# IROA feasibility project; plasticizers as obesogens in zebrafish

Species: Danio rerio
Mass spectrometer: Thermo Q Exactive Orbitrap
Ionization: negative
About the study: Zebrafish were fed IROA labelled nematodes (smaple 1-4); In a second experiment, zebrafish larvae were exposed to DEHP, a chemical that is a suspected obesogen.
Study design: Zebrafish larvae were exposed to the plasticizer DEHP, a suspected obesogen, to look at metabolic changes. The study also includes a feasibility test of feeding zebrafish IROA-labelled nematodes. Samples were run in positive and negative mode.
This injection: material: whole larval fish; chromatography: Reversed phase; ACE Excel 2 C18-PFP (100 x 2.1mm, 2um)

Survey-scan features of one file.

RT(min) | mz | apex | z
8.83 | 387.203 | 2.7e4 | -
8.84 | 158.978 | 1.1e5 | -
8.84 | 155.071 | 4.4e4 | -
8.84 | 185.082 | 3.6e4 | -
8.84 | 213.114 | 2.1e4 | -
8.84 | 266.075 | 2.0e4 | -
8.84 | 160.976 | 1.9e4 | -
8.85 | 192.067 | 9.0e4 | -
8.85 | 228.098 | 4.4e4 | -
8.85 | 296.084 | 2.4e4 | -
8.85 | 113.061 | 2.2e4 | -
8.85 | 199.043 | 3.4e4 | -
8.87 | 201.077 | 1.0e5 | 1
8.88 | 200.129 | 6.1e4 | 1
8.88 | 201.114 | 4.3e4 | 1
8.88 | 317.196 | 2.3e4 | -
8.88 | 259.119 | 2.3e4 | -
8.89 | 135.045 | 3.1e4 | -
8.89 | 261.135 | 1.5e5 | 1
8.89 | 164.102 | 2.6e4 | -
8.89 | 333.154 | 2.5e4 | -
8.89 | 271.118 | 2.2e4 | -
8.90 | 317.123 | 2.9e4 | 1
8.90 | 329.122 | 1.9e4 | -
8.90 | 92.025 | 3.9e4 | -
8.90 | 215.093 | 2.4e4 | -
8.90 | 321.155 | 2.4e4 | -
8.91 | 231.124 | 2.8e4 | -
8.91 | 319.139 | 2.4e4 | -
8.92 | 317.161 | 7.8e4 | 1
8.93 | 179.035 | 2.1e4 | -
8.93 | 372.902 | 2.5e4 | -
8.94 | 361.223 | 6.8e4 | 1
8.94 | 379.161 | 1.9e4 | -
8.94 | 197.082 | 2.4e4 | -
8.94 | 243.946 | 2.0e4 | -
8.98 | 232.914 | 3.6e4 | -
8.98 | 151.040 | 3.8e4 | -
8.98 | 259.118 | 2.0e4 | -
9.00 | 229.107 | 4.4e4 | 1
9.00 | 273.134 | 3.0e4 | -
9.00 | 231.124 | 4.3e4 | -
9.00 | 92.025 | 3.5e4 | -
9.01 | 199.097 | 4.7e4 | 1
9.01 | 345.154 | 2.7e4 | 1
9.02 | 96.960 | 6.1e4 | -
9.02 | 173.082 | 7.3e4 | 1
9.02 | 333.155 | 4.0e4 | 1
9.02 | 429.211 | 2.1e4 | -
9.03 | 164.957 | 7.4e4 | -
9.04 | 363.203 | 2.2e4 | -
9.05 | 149.024 | 6.4e4 | 1
9.05 | 305.161 | 4.0e4 | 1
9.05 | 155.071 | 2.9e4 | -
9.07 | 180.900 | 2.0e4 | -
9.07 | 446.906 | 2.5e4 | -
9.08 | 92.025 | 4.0e4 | -
9.08 | 231.087 | 2.0e4 | -
9.08 | 199.097 | 1.5e5 | 1
9.09 | 273.134 | 2.3e4 | 1
9.10 | 215.093 | 1.9e4 | -
9.12 | 391.198 | 2.3e4 | 1
9.12 | 375.201 | 2.9e4 | 1
9.14 | 271.120 | 2.0e4 | -
9.14 | 264.106 | 6.0e4 | 1
9.14 | 302.083 | 4.0e4 | 1
9.14 | 332.095 | 2.2e4 | 1
9.14 | 299.113 | 2.1e4 | -
9.15 | 272.125 | 1.3e5 | -
9.15 | 241.110 | 9.7e4 | -
9.15 | 310.102 | 8.1e4 | -
9.15 | 305.161 | 5.1e4 | 1
9.15 | 340.113 | 5.0e4 | -
9.15 | 231.077 | 2.2e4 | -
9.17 | 379.196 | 2.1e4 | -
9.17 | 359.172 | 2.0e4 | 1
9.18 | 363.203 | 3.4e4 | -
9.18 | 172.062 | 2.9e4 | -
9.18 | 164.035 | 2.9e4 | -
9.18 | 273.134 | 2.8e4 | -
9.18 | 227.092 | 2.6e4 | -
9.19 | 321.154 | 2.9e4 | 1
9.19 | 251.130 | 2.4e4 | -
9.20 | 92.025 | 3.6e4 | -
9.20 | 319.131 | 7.7e4 | 1
9.22 | 252.137 | 2.8e4 | -
9.23 | 243.124 | 7.3e4 | 1
9.23 | 277.067 | 6.1e4 | 1
9.23 | 253.145 | 3.3e4 | 1
9.23 | 339.036 | 2.5e4 | -
9.23 | 271.050 | 8.4e4 | 1
9.23 | 125.097 | 2.5e4 | -
9.24 | 347.123 | 7.6e4 | 1
9.25 | 361.139 | 6.4e4 | 1
9.25 | 149.994 | 2.9e4 | -
9.26 | 159.103 | 2.1e4 | -
9.26 | 104.954 | 7.3e4 | -
9.26 | 163.116 | 4.4e4 | -
9.26 | 151.040 | 3.0e4 | -
9.26 | 239.092 | 2.5e4 | -
